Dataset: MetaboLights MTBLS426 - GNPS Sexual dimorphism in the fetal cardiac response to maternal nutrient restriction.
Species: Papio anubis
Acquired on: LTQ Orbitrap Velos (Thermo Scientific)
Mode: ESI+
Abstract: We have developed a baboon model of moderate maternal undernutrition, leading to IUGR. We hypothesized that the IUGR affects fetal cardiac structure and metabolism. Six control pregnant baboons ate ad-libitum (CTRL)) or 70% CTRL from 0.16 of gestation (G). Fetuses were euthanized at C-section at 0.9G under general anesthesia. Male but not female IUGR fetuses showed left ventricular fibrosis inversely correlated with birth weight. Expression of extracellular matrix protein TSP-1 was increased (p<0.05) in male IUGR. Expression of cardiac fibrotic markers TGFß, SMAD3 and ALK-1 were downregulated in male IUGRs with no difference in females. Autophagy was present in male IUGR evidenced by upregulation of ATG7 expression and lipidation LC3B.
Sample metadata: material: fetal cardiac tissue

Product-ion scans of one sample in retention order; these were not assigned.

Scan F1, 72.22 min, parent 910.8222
504.346:15
603.537:34
604.537:85
605.546:52
606.555:38
607.558:31
608.570:24
609.580:13
625.518:36
626.519:100
627.528:54
628.537:35
629.536:31
630.549:20

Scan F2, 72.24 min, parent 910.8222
565.697:4
566.779:5
604.683:3
625.688:42
626.680:100
627.695:22
628.716:30
629.704:7
630.729:7
653.748:3
654.793:13
851.692:3
894.182:7
895.108:12

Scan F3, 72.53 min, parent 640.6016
283.262:31
369.443:32
502.528:10
505.586:10
564.398:15
580.566:19
581.474:29
582.585:31
583.398:10
604.805:17
605.494:20
622.620:93
623.701:100
624.774:13

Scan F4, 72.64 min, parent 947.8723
591.894:28
632.854:25
648.898:52
659.846:42
662.836:28
675.082:26
676.933:31
688.878:26
690.954:57
691.967:45
887.591:32
929.369:52
930.171:100
931.068:73

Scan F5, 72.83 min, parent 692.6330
395.480:13
438.494:8
454.858:10
479.500:10
546.176:9
551.653:40
568.708:9
631.839:14
632.768:13
633.553:12
634.801:14
673.916:10
674.836:82
675.773:100

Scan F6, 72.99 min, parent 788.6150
184.007:100
184.993:6
647.574:5
729.734:12
745.662:2
769.955:3
770.900:8

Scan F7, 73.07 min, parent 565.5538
141.156:19
169.154:20
197.211:19
211.155:11
239.288:18
253.294:28
297.301:29
309.372:100
325.401:14
343.211:11
505.356:23
529.608:20
547.554:92
548.584:58

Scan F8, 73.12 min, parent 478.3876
124.096:5
250.309:6
341.310:6
391.411:6
418.139:15
419.439:18
420.341:6
421.437:28
436.411:11
438.389:6
442.527:10
443.369:11
460.445:100
461.414:42

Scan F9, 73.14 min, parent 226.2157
149.189:5
155.158:13
156.048:10
162.108:5
166.160:41
167.203:34
169.191:9
180.227:31
182.944:5
184.203:25
185.104:6
198.202:19
208.216:100
209.242:20

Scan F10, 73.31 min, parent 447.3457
83.106:2
85.053:25
99.057:20
141.045:89
148.974:10
166.997:2
289.105:100
307.186:40
429.520:3

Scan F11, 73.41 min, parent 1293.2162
530.755:15
960.564:15
1036.130:17
1040.753:18
1042.022:88
1059.927:26
1103.371:20
1221.620:16
1233.224:38
1238.260:19
1257.377:23
1260.805:16
1275.365:100
1276.385:38

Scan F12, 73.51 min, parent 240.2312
97.029:11
97.938:9
112.114:11
122.066:9
137.070:14
152.120:11
169.026:7
181.101:20
181.995:36
194.140:12
198.159:17
205.165:13
222.147:100
223.259:63
